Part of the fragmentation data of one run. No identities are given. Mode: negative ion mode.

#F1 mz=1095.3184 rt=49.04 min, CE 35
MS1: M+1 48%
#m/z	Relative
545.1638	69.9
919.4515	100.0

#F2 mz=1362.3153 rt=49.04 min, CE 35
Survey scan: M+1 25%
#m/z	Relative
635.9122	25.1
975.4095	100.0
1032.7513	69.5
1067.2854	45.1
1079.2751	80.3
1169.4520	31.3
1199.5006	45.8
1362.3291	62.4

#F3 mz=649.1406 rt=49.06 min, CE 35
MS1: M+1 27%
#m/z	Relative
299.1075	51.2
472.2182	62.5
473.4619	92.9
521.4640	30.4
588.5739	34.5
605.3828	69.9
606.3892	41.7
607.1371	43.1
630.2945	100.0
631.1646	75.4

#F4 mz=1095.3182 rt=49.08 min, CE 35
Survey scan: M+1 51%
#m/z	Relative
1052.6313	100.0

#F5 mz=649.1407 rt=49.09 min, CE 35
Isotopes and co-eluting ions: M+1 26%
#m/z	Relative
283.9212	29.0
378.8911	22.0
471.8364	30.8
473.1740	100.0
545.0824	33.9
546.2383	19.5
572.3352	26.4
587.3341	45.2
607.3749	23.5
631.2419	50.2

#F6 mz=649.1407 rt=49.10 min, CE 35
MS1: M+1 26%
#m/z	Relative
299.2755	29.9
473.2632	80.4
474.5056	34.7
493.0811	22.5
546.1774	21.3
589.4587	22.8
590.5096	17.6
605.3124	100.0
606.5988	29.7
631.2288	52.6

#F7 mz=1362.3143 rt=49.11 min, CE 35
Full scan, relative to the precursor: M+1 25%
#m/z	Relative
636.7134	55.0
681.5251	28.2
1199.4333	33.3
1343.8715	100.0

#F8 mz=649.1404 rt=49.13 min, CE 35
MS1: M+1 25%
#m/z	Relative
299.1404	48.0
473.2888	70.5
507.3360	76.6
589.3007	38.2
607.5170	46.9
608.2983	48.6
613.4745	49.4
617.9668	41.7
631.5284	100.0
632.5659	41.7

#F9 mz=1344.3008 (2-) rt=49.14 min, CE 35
#m/z	Relative
563.0781	53.7
645.0801	100.0

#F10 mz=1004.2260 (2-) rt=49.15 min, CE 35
#m/z	Relative
309.2275	75.2
759.4137	84.5
912.6536	100.0
945.3262	71.2

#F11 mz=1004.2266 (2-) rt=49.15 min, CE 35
#m/z	Relative
449.5760	9.1
679.7460	23.9
781.7546	12.1
827.4410	100.0
841.8997	39.5
873.1519	26.7
960.5647	13.0

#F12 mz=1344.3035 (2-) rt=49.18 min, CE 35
#m/z	Relative
1326.0806	100.0

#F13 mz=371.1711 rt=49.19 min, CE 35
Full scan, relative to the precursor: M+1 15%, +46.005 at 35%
#m/z	Relative
113.0482	10.9
123.0196	6.4
209.2437	14.4
250.8380	20.6
311.2398	100.0
325.0978	14.2
340.9341	20.6
343.1572	36.4
352.9471	30.5
356.2981	33.3

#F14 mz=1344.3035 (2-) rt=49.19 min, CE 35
#m/z	Relative
695.3274	62.2
1325.4580	100.0

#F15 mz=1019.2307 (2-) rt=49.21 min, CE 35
#m/z	Relative
429.6656	25.0
843.1935	100.0
958.2303	17.2
975.3750	37.6
977.0023	18.8

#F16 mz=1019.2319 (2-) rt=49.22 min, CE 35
#m/z	Relative
535.3890	40.0
843.5425	100.0

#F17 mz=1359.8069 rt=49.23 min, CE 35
#m/z	Relative
593.2218	2.6
635.1172	100.0
678.7898	35.1

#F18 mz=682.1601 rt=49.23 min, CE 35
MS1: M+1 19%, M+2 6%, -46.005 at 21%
#m/z	Relative
589.2465	10.7
621.2407	80.4
622.1903	28.2
631.2867	9.0
637.1758	35.4
638.2689	28.2
649.2741	100.0
650.2303	32.0
663.2758	46.5
664.1880	11.5

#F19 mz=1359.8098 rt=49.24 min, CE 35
#m/z	Relative
593.2399	2.5
635.1333	100.0
678.7518	37.1

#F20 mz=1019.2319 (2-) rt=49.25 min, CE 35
#m/z	Relative
543.2362	44.1
958.5845	100.0
975.7942	68.0

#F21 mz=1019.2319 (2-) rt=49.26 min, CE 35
#m/z	Relative
431.2304	65.5
587.2303	39.4
975.3824	100.0

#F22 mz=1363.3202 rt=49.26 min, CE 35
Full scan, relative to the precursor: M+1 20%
#m/z	Relative
636.2334	54.5
637.3118	20.3
638.2971	14.6
647.2836	18.2
679.3223	94.9
1010.4471	100.0
1021.4602	72.8
1318.5447	55.0

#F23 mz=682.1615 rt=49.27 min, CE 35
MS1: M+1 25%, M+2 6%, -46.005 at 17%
#m/z	Relative
523.2161	7.7
589.2020	17.9
621.1950	73.9
622.3023	15.4
631.2199	12.4
637.1650	41.1
649.2941	100.0
650.3527	21.8
663.2538	33.1
664.3342	8.9

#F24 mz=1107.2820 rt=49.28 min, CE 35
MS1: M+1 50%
#m/z	Relative
1086.6512	100.0

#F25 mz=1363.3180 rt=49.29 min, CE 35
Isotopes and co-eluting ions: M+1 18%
#m/z	Relative
860.6302	100.0
868.2399	39.3
963.1892	58.5
1007.2588	71.0
1275.0320	93.1
1298.2942	32.9

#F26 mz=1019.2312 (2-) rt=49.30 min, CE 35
#m/z	Relative
843.5054	47.9
844.3682	100.0

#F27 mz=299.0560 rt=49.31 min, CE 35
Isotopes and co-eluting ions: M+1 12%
#m/z	Relative
284.0126	100.0

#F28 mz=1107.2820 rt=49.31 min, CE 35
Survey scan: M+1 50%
#m/z	Relative
675.0598	100.0

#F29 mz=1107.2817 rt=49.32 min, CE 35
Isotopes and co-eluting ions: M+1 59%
#m/z	Relative
582.3119	62.1
830.4102	100.0
945.3348	82.4

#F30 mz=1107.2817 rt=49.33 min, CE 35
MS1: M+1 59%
#m/z	Relative
1065.3359	100.0
1071.1221	26.4
1088.0547	52.0

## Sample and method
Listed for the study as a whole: Petroselinum crispum, blank sample
MS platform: LTQ-FT (Thermo Fisher Scientific)
Sample: organism: Petroselinum crispum; treatment: greenhouse grown, 15N labeled; tissue: shoot; cultivar: Paramount
Dataset: LC-MS analysis of parsley
